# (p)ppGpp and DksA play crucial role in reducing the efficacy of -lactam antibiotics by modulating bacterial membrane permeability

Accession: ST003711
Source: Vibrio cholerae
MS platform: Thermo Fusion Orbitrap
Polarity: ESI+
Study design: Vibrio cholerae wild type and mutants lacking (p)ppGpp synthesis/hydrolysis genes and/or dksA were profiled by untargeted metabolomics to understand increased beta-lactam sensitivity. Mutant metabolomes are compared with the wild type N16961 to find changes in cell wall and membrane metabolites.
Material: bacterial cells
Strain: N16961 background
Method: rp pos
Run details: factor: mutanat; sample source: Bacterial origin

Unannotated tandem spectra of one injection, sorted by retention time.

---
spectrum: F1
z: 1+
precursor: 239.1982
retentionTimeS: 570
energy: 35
ions:
  - [55.055, 98]
  - [57.070, 94]
  - [67.055, 98]
  - [81.070, 116]
  - [95.086, 90]
  - [118.899, 91]
  - [123.045, 163]
  - [137.060, 101]
  - [239.199, 999]

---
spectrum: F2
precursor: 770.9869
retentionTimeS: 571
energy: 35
ions:
  - [195.004, 145]
  - [303.191, 42]
  - [376.261, 543]
  - [377.264, 999]
  - [378.267, 598]
  - [379.270, 40]
  - [394.292, 43]
  - [395.234, 61]
  - [395.736, 67]

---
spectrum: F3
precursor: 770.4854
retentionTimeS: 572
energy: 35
ions:
  - [195.003, 140]
  - [302.187, 51]
  - [376.261, 816]
  - [377.264, 999]
  - [378.267, 367]
  - [394.291, 48]
  - [395.233, 46]
  - [398.243, 62]

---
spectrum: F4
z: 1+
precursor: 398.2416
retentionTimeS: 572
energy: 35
ions:
  - [398.243, 999]

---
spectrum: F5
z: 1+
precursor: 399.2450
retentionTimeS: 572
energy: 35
ions:
  - [398.243, 220]
  - [399.246, 999]

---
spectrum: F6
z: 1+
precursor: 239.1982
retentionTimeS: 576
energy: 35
ions:
  - [57.070, 138]
  - [61.968, 64]
  - [81.070, 90]
  - [109.101, 78]
  - [165.055, 65]
  - [192.045, 70]
  - [239.199, 999]

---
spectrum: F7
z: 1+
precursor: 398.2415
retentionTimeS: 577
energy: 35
ions:
  - [398.243, 999]

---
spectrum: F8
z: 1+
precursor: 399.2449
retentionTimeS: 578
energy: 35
ions:
  - [283.855, 20]
  - [399.246, 999]

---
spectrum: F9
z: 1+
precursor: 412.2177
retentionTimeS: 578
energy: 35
ions:
  - [57.070, 263]
  - [106.119, 75]
  - [111.888, 71]
  - [136.904, 71]
  - [296.212, 70]
  - [320.054, 110]
  - [328.162, 90]
  - [412.220, 999]

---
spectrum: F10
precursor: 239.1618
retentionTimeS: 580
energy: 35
ions:
  - [53.894, 166]
  - [54.017, 227]
  - [81.070, 260]
  - [86.905, 170]
  - [95.086, 159]
  - [123.080, 147]
  - [221.190, 170]
  - [239.163, 999]

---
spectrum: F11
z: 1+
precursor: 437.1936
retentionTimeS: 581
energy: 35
ions:
  - [303.121, 9]
  - [437.195, 999]

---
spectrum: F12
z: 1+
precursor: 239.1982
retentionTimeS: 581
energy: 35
ions:
  - [81.070, 97]
  - [95.086, 64]
  - [107.086, 80]
  - [199.043, 72]
  - [208.983, 72]
  - [239.199, 999]
